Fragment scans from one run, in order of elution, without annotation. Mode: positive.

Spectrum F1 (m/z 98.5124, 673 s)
picco 75.944 int. 235
picco 78.003 int. 1010
picco 87.004 int. 10000
picco 88.007 int. 786
picco 89.004 int. 352
picco 90.947 int. 1702
picco 92.098 int. 563
picco 93.952 int. 188
picco 96.010 int. 8579
picco 97.011 int. 1232

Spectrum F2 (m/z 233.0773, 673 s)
picco 84.961 int. 490
picco 162.003 int. 585
picco 186.856 int. 522
picco 186.934 int. 1124
picco 188.926 int. 1140
picco 192.865 int. 617
picco 209.060 int. 665
picco 211.939 int. 4319
picco 213.023 int. 538
picco 233.079 int. 10000

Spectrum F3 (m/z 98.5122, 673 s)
picco 78.000 int. 509
picco 87.004 int. 9658
picco 87.050 int. 368
picco 87.095 int. 227
picco 89.964 int. 288
picco 90.951 int. 196
picco 95.011 int. 692
picco 95.965 int. 214
picco 96.009 int. 10000
picco 97.011 int. 901

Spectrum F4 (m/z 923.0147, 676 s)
picco 321.925 int. 1207
picco 433.938 int. 804
picco 453.948 int. 927
picco 565.961 int. 1271
picco 657.968 int. 1038
picco 677.976 int. 4093
picco 678.973 int. 1312
picco 789.991 int. 5989
picco 790.997 int. 840
picco 923.009 int. 10000

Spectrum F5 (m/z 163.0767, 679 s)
picco 105.032 int. 2402
picco 113.960 int. 731
picco 117.989 int. 1201
picco 118.978 int. 757
picco 125.964 int. 731
picco 131.973 int. 705
picco 139.031 int. 836
picco 139.979 int. 1227
picco 156.981 int. 757
picco 163.074 int. 10000

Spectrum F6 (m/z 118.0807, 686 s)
picco 76.936 int. 10000
picco 96.008 int. 9685
picco 103.952 int. 5311
picco 113.958 int. 5934

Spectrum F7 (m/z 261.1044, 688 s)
picco 130.979 int. 7219
picco 143.114 int. 10000
picco 189.022 int. 7778
picco 214.924 int. 4720
picco 237.909 int. 5554
picco 237.950 int. 6665
picco 239.989 int. 5277
picco 247.902 int. 6945
picco 248.918 int. 5277
picco 254.950 int. 4720

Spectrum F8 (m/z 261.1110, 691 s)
picco 93.071 int. 1078
picco 113.963 int. 688
picco 136.936 int. 659
picco 202.875 int. 659
picco 211.918 int. 1377
picco 215.023 int. 958
picco 224.895 int. 718
picco 233.030 int. 1048
picco 238.897 int. 718
picco 261.108 int. 10000

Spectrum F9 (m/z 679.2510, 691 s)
picco 282.881 int. 1014
picco 337.109 int. 4695
picco 338.106 int. 2196
picco 339.107 int. 980
picco 365.133 int. 10000
picco 366.129 int. 2297
picco 471.036 int. 946
picco 475.789 int. 1081
picco 600.258 int. 1014
picco 602.452 int. 1047

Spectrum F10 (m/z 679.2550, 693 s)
picco 142.957 int. 625
picco 294.236 int. 560
picco 308.858 int. 582
picco 337.109 int. 2715
picco 338.103 int. 1659
picco 365.137 int. 10000
picco 366.135 int. 625
picco 522.887 int. 754
picco 544.500 int. 539
picco 578.282 int. 603

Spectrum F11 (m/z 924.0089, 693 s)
picco 247.932 int. 269
picco 321.931 int. 237
picco 545.954 int. 165
picco 565.971 int. 179
picco 677.974 int. 719
picco 678.975 int. 158
picco 789.989 int. 1013
picco 921.858 int. 140
picco 922.009 int. 10000
picco 924.021 int. 373

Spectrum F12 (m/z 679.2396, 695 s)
picco 149.059 int. 1235
picco 235.000 int. 957
picco 337.107 int. 7778
picco 338.113 int. 1266
picco 365.137 int. 10000
picco 366.139 int. 3796
picco 408.292 int. 957
picco 466.752 int. 1049
picco 571.106 int. 1080
picco 614.185 int. 1327

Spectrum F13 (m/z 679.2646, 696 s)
picco 149.059 int. 738
picco 154.999 int. 627
picco 337.102 int. 4944
picco 364.987 int. 591
picco 365.136 int. 10000
picco 366.138 int. 1162
picco 401.309 int. 572
picco 533.392 int. 646
picco 534.851 int. 609
picco 647.743 int. 609

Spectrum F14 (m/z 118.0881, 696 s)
picco 76.933 int. 930
picco 94.944 int. 975
picco 96.961 int. 476
picco 114.966 int. 522
picco 118.084 int. 10000

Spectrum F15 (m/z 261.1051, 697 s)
picco 135.079 int. 4420
picco 188.924 int. 5815
picco 212.972 int. 3953
picco 227.129 int. 6514
picco 231.930 int. 6746
picco 231.958 int. 6047
picco 233.910 int. 4420
picco 240.889 int. 10000

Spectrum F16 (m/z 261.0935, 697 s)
picco 79.054 int. 8237
picco 105.032 int. 8237
picco 146.973 int. 10000
picco 152.927 int. 6470
picco 179.000 int. 5586
picco 199.923 int. 7940
picco 227.130 int. 7940
picco 236.928 int. 6470
picco 239.932 int. 8530
picco 250.930 int. 7647

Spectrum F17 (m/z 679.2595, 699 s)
picco 105.034 int. 1107
picco 337.104 int. 7939
picco 338.106 int. 933
picco 339.080 int. 629
picco 365.134 int. 10000
picco 366.137 int. 2321
picco 422.924 int. 716
picco 425.276 int. 629
picco 467.023 int. 629
picco 545.777 int. 1019

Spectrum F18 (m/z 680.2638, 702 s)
picco 129.101 int. 790
picco 337.105 int. 6084
picco 338.111 int. 1149
picco 349.824 int. 467
picco 365.090 int. 629
picco 365.137 int. 10000
picco 366.141 int. 2568
picco 493.693 int. 539
picco 621.855 int. 557
picco 638.562 int. 485

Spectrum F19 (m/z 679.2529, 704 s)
picco 200.820 int. 922
picco 337.106 int. 7349
picco 338.104 int. 894
picco 365.063 int. 782
picco 365.136 int. 10000
picco 366.138 int. 3491
picco 367.138 int. 1118
picco 435.076 int. 1061
picco 464.742 int. 894
picco 501.988 int. 782

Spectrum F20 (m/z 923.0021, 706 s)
picco 247.932 int. 2271
picco 250.914 int. 1187
picco 321.929 int. 2048
picco 433.947 int. 1012
picco 565.959 int. 2613
picco 677.977 int. 4922
picco 678.977 int. 1234
picco 789.989 int. 5830
picco 790.996 int. 887
picco 923.014 int. 10000

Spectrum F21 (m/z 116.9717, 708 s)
picco 74.937 int. 3966
picco 92.947 int. 10000
picco 94.011 int. 5172
picco 106.016 int. 5517
picco 110.956 int. 2931
picco 114.042 int. 5000
picco 116.974 int. 6552

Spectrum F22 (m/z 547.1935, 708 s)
picco 74.929 int. 454
picco 115.960 int. 644
picco 233.076 int. 1616
picco 337.104 int. 10000
picco 338.111 int. 1718
picco 345.856 int. 493
picco 371.086 int. 417
picco 416.698 int. 442
picco 494.412 int. 442
picco 509.849 int. 467

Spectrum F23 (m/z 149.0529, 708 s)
picco 105.003 int. 882
picco 105.031 int. 10000
picco 106.033 int. 1303
picco 123.964 int. 1093
picco 130.008 int. 1177
picco 132.005 int. 1765
picco 134.020 int. 1135

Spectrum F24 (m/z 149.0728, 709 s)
picco 77.039 int. 846
picco 80.994 int. 1373
picco 105.034 int. 10000
picco 118.147 int. 563
picco 126.012 int. 881
picco 127.001 int. 775
picco 131.047 int. 916
picco 135.104 int. 1092
picco 139.980 int. 1233
picco 147.191 int. 1163

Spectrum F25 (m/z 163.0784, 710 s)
picco 100.989 int. 837
picco 105.034 int. 10000
picco 131.072 int. 956
picco 139.985 int. 2112
picco 140.032 int. 797
picco 143.958 int. 996
picco 151.058 int. 1315
picco 154.019 int. 1235

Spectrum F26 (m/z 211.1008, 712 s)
picco 93.074 int. 357
picco 105.033 int. 5410
picco 119.007 int. 330
picco 149.059 int. 10000
picco 150.063 int. 357
picco 168.944 int. 385
picco 169.124 int. 385
picco 170.913 int. 1113
picco 187.953 int. 426
picco 188.925 int. 426

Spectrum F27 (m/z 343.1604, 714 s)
picco 105.036 int. 2050
picco 149.056 int. 284
picco 150.985 int. 323
picco 163.075 int. 10000
picco 164.078 int. 1372
picco 184.119 int. 333
picco 214.948 int. 382
picco 300.889 int. 549
picco 315.055 int. 353
picco 341.189 int. 471

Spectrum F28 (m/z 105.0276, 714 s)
picco 95.051 int. 1076
picco 105.031 int. 10000

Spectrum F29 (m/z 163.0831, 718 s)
picco 105.033 int. 10000
picco 116.985 int. 1039
picco 117.984 int. 1231
picco 118.970 int. 1039
picco 119.970 int. 1270
picco 124.086 int. 1116
picco 132.959 int. 1693
picco 135.047 int. 1154
picco 139.981 int. 1193
picco 151.990 int. 2115

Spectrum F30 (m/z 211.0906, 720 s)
picco 105.031 int. 3225
picco 106.036 int. 375
picco 130.090 int. 294
picco 149.060 int. 10000
picco 150.063 int. 2289
picco 186.987 int. 335
picco 193.130 int. 388
picco 193.928 int. 468
picco 206.978 int. 375
picco 209.070 int. 549

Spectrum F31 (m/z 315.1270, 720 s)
picco 102.927 int. 137
picco 105.031 int. 1231
picco 116.003 int. 141
picco 149.060 int. 10000
picco 150.062 int. 1631
picco 155.105 int. 133
picco 259.061 int. 133
picco 268.782 int. 125
picco 273.871 int. 175
picco 291.050 int. 117

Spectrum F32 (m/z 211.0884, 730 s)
picco 105.034 int. 3132
picco 105.073 int. 421
picco 147.110 int. 439
picco 149.059 int. 10000
picco 150.058 int. 549
picco 171.065 int. 476
picco 175.095 int. 1044
picco 193.161 int. 513
picco 197.014 int. 403
picco 206.923 int. 366

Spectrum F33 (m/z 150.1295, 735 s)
picco 77.024 int. 537
picco 95.049 int. 484
picco 105.033 int. 4724
picco 105.068 int. 450
picco 105.965 int. 329
picco 106.037 int. 882
picco 110.012 int. 450
picco 120.020 int. 623
picco 136.108 int. 502
picco 150.127 int. 10000

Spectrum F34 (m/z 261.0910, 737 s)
picco 132.981 int. 6974
picco 182.953 int. 6510
picco 184.063 int. 5115
picco 226.958 int. 3719
picco 227.909 int. 6046
picco 234.950 int. 10000
picco 237.880 int. 5814
picco 238.924 int. 4418
picco 254.043 int. 5115

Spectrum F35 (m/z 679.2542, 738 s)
picco 337.105 int. 6196
picco 338.109 int. 984
picco 342.926 int. 492
picco 363.832 int. 441
picco 365.135 int. 10000
picco 366.136 int. 2598
picco 512.045 int. 475
picco 546.658 int. 543
picco 564.983 int. 645
picco 589.265 int. 611

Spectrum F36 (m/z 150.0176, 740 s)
picco 77.042 int. 1330
picco 82.016 int. 1756
picco 88.010 int. 1330
picco 97.991 int. 851
picco 105.032 int. 10000
picco 106.033 int. 1011
picco 132.002 int. 1808
picco 134.094 int. 1702
picco 135.110 int. 2075
picco 140.957 int. 1223

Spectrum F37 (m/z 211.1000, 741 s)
picco 77.040 int. 682
picco 87.045 int. 620
picco 105.034 int. 3574
picco 123.086 int. 496
picco 125.985 int. 579
picco 127.921 int. 558
picco 149.059 int. 10000
picco 150.064 int. 1591
picco 176.114 int. 558
picco 182.997 int. 723

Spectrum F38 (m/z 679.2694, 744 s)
picco 337.070 int. 717
picco 337.105 int. 5610
picco 338.108 int. 928
picco 340.924 int. 380
picco 365.137 int. 10000
picco 366.134 int. 2489
picco 426.778 int. 633
picco 510.247 int. 366
picco 520.923 int. 380
picco 641.441 int. 450

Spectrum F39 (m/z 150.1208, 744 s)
picco 77.042 int. 1181
picco 105.033 int. 10000
picco 105.900 int. 886
picco 127.006 int. 1013
picco 128.016 int. 1434
picco 132.003 int. 1308
picco 135.103 int. 1646
picco 137.832 int. 1814
picco 139.981 int. 1013
picco 140.945 int. 844

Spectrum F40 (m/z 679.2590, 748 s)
picco 163.077 int. 1302
picco 337.104 int. 5674
picco 338.113 int. 2703
picco 351.088 int. 983
picco 365.134 int. 10000
picco 366.141 int. 4080
picco 382.816 int. 688
picco 426.023 int. 811
picco 495.175 int. 762
picco 522.815 int. 860

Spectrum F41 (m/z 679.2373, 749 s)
picco 283.034 int. 403
picco 329.238 int. 417
picco 337.104 int. 6533
picco 338.106 int. 1183
picco 365.136 int. 10000
picco 366.133 int. 2151
picco 447.388 int. 457
picco 509.100 int. 443
picco 612.460 int. 659
picco 622.147 int. 457

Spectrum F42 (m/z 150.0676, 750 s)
picco 105.034 int. 10000
picco 106.038 int. 1918
picco 108.091 int. 1279
picco 122.019 int. 1050
picco 126.983 int. 1004
picco 141.048 int. 1826
picco 147.894 int. 1461

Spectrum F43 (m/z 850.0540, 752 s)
picco 248.911 int. 1133
picco 449.289 int. 1100
picco 535.930 int. 1133
picco 599.295 int. 1200
picco 637.971 int. 1367
picco 712.326 int. 1133
picco 743.899 int. 1566
picco 807.998 int. 10000
picco 809.002 int. 2467
picco 850.053 int. 5098

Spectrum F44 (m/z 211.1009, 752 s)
picco 77.038 int. 364
picco 84.960 int. 392
picco 105.016 int. 378
picco 105.033 int. 2129
picco 149.060 int. 10000
picco 150.063 int. 2017
picco 151.919 int. 322
picco 165.954 int. 350
picco 188.925 int. 616
picco 204.971 int. 378

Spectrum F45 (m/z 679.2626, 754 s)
picco 219.074 int. 429
picco 220.997 int. 720
picco 283.033 int. 480
picco 337.105 int. 4700
picco 338.103 int. 927
picco 365.134 int. 10000
picco 366.143 int. 2487
picco 433.764 int. 429
picco 521.985 int. 463
picco 637.541 int. 635

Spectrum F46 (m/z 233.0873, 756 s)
picco 105.034 int. 10000
picco 114.985 int. 2353
picco 150.065 int. 2471
picco 160.078 int. 2235
picco 163.076 int. 3766
picco 192.963 int. 2235
picco 198.021 int. 2353
picco 201.915 int. 4352
picco 209.061 int. 3648
picco 215.023 int. 2235

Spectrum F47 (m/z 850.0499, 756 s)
picco 445.789 int. 1118
picco 543.983 int. 1053
picco 579.471 int. 1250
picco 610.814 int. 1217
picco 624.515 int. 921
picco 655.961 int. 1020
picco 690.502 int. 921
picco 807.953 int. 1217
picco 808.002 int. 10000
picco 850.054 int. 1644

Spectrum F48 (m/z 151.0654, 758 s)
picco 106.037 int. 3088
picco 121.032 int. 3529
picco 126.987 int. 3971
picco 135.102 int. 10000
picco 151.065 int. 6469

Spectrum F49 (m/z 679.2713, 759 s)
picco 105.040 int. 788
picco 309.952 int. 630
picco 337.103 int. 7021
picco 338.109 int. 1331
picco 339.106 int. 840
picco 365.137 int. 10000
picco 366.139 int. 2837
picco 517.359 int. 508
picco 529.907 int. 560
picco 589.932 int. 630

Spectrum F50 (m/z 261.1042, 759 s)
picco 135.971 int. 5264
picco 139.011 int. 10000
picco 152.927 int. 5792
picco 159.996 int. 6315
picco 201.087 int. 5264
picco 216.977 int. 6581
picco 219.030 int. 5792
picco 225.096 int. 4475
picco 242.922 int. 5525

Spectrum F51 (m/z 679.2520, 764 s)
picco 163.083 int. 542
picco 215.024 int. 587
picco 267.017 int. 512
picco 337.105 int. 5332
picco 338.104 int. 979
picco 365.135 int. 10000
picco 366.133 int. 1747
picco 386.007 int. 527
picco 472.985 int. 467
picco 593.170 int. 482

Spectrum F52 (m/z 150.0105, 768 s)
picco 95.050 int. 942
picco 105.034 int. 10000
picco 106.035 int. 1994
picco 108.988 int. 1196
picco 122.097 int. 1015
picco 123.082 int. 834
picco 127.000 int. 1450
picco 134.078 int. 906
picco 135.105 int. 6087
picco 150.013 int. 3515

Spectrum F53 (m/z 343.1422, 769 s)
picco 105.034 int. 3220
picco 118.921 int. 573
picco 125.034 int. 573
picco 163.075 int. 10000
picco 164.077 int. 1996
picco 191.003 int. 553
picco 245.860 int. 613
picco 255.019 int. 889
picco 301.953 int. 593
picco 316.083 int. 593

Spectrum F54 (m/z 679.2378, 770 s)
picco 105.032 int. 344
picco 332.895 int. 420
picco 337.103 int. 2964
picco 338.104 int. 1298
picco 365.136 int. 10000
picco 366.131 int. 1221
picco 366.327 int. 318
picco 464.978 int. 356
picco 494.021 int. 432
picco 541.870 int. 331

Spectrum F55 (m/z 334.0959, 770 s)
picco 105.034 int. 820
picco 106.034 int. 258
picco 149.060 int. 10000
picco 150.062 int. 1426
picco 151.095 int. 249
picco 215.020 int. 276
picco 234.256 int. 285
picco 252.913 int. 232
picco 301.075 int. 241
picco 334.094 int. 267

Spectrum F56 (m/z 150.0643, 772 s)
picco 77.038 int. 905
picco 95.047 int. 724
picco 104.005 int. 996
picco 105.035 int. 10000
picco 106.036 int. 1493
picco 134.101 int. 905
picco 146.027 int. 1177

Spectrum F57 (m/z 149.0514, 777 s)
picco 105.033 int. 10000
picco 130.081 int. 424
picco 131.928 int. 344
picco 135.107 int. 344

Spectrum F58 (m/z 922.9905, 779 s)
picco 229.921 int. 1879
picco 247.930 int. 2405
picco 250.911 int. 1588
picco 319.936 int. 1322
picco 321.928 int. 2218
picco 453.949 int. 1548
picco 545.959 int. 1434
picco 565.967 int. 3202
picco 677.980 int. 5781
picco 789.989 int. 10000

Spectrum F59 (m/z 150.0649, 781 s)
picco 105.032 int. 10000
picco 122.003 int. 1057
picco 122.016 int. 961
picco 132.007 int. 1394
picco 135.105 int. 3895
picco 136.110 int. 817
picco 146.030 int. 1250

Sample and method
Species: Homo sapiens
Instrument: maXis
Material: feces
Data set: Danone fermentation study
Tags: fecal, fermentation, fermented foods
